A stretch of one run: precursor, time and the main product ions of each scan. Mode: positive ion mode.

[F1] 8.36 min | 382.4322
105.0714 [74] 111.0777 [76] 111.1155 [74] 130.1618 [83] 145.0983 [87] 151.1150 [87] 159.1189 [100] 162.1055 [89] 203.1826 [87] 275.1706 [80] 303.3058 [80] 331.2059 [94] 339.2133 [78] 363.2170 [76]

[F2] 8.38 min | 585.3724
163.1461 [49] 213.0452 [41] 225.1649 [42] 260.1599 [42] 278.1373 [48] 317.1869 [100] 382.3338 [54] 421.2581 [71] 422.2542 [57] 528.3192 [74] 545.3595 [43] 582.4675 [42] 583.3909 [48] 583.4643 [45]

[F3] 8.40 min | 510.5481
153.1700 [45] 175.1137 [46] 223.0943 [48] 237.1693 [46] 240.2660 [44] 248.1244 [74] 266.1316 [61] 278.1769 [49] 282.3156 [68] 288.3131 [47] 343.2727 [50] 441.2925 [46] 492.5562 [100] 495.5794 [43]

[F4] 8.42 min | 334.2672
93.0695 [50] 95.0844 [69] 98.0982 [48] 109.0970 [69] 109.1169 [54] 110.0959 [45] 135.0068 [66] 135.1294 [52] 154.1522 [45] 159.0790 [49] 191.1446 [47] 224.1266 [63] 295.1905 [73] 332.3162 [100]

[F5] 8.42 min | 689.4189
117.0896 [50] 137.1033 [55] 301.2125 [65] 317.2242 [44] 333.2516 [43] 430.2988 [44] 432.2622 [47] 434.2260 [43] 493.3272 [46] 576.3440 [45] 603.2642 [48] 607.4370 [62] 629.4214 [100] 687.4774 [63]

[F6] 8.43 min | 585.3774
163.1541 [26] 169.8209 [26] 218.1661 [25] 219.8540 [30] 233.1224 [25] 313.1999 [27] 416.7166 [28] 421.2573 [100] 422.2570 [44] 527.3928 [24] 528.3252 [42] 583.3564 [32] 583.4157 [36] 585.3822 [57]

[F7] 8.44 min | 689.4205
157.1117 [55] 169.0459 [65] 266.1734 [100] 283.1619 [55] 305.1736 [89] 352.1950 [55] 356.2859 [58] 392.2323 [57] 563.5534 [57] 576.1014 [57] 601.2336 [63] 607.4251 [76] 608.4280 [57] 629.4055 [63]

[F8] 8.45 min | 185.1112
92.0582 [46] 106.0735 [45] 116.9722 [100] 117.0463 [9] 126.9670 [51] 132.9516 [43] 141.9698 [55] 142.0765 [41] 148.9622 [36] 157.0907 [47] 169.0847 [41]

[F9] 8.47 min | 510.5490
212.0589 [94] 222.0904 [68] 230.1413 [92] 248.1251 [100] 248.1544 [82] 254.2867 [66] 258.2780 [75] 277.1188 [69] 282.3147 [96] 322.1974 [68] 340.2063 [86] 492.5512 [68] 507.3297 [79] 508.5394 [77]

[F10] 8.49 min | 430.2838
130.8875 [20] 133.9359 [17] 143.0036 [18] 167.1290 [17] 194.7860 [19] 229.0530 [18] 305.2334 [18] 318.1687 [100] 375.2421 [17] 389.2194 [17] 415.2890 [19] 427.2845 [17] 427.3469 [17] 428.3479 [17]

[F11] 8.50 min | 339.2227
105.0003 [23] 123.1205 [24] 153.9916 [28] 193.0758 [30] 197.1237 [22] 231.0787 [19] 248.1167 [22] 295.1990 [100] 296.3002 [23] 313.2045 [73] 331.2227 [51] 332.2097 [20] 333.2395 [22] 334.2395 [21]

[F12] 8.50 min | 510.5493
193.0515 [9] 202.1213 [12] 203.1252 [14] 220.1340 [19] 248.1280 [100] 254.2871 [17] 266.1377 [24] 267.1481 [11] 282.3165 [21] 292.2643 [9] 323.2044 [14] 492.5591 [11] 493.5535 [11] 508.5407 [15]

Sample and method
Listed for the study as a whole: Acropora, Porites
MS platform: maXis
This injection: transect sample: E; setting: Flint island; extract: 70% methanol; material: coral or algae tissue disc; method: maXis qTOF positive mode
Data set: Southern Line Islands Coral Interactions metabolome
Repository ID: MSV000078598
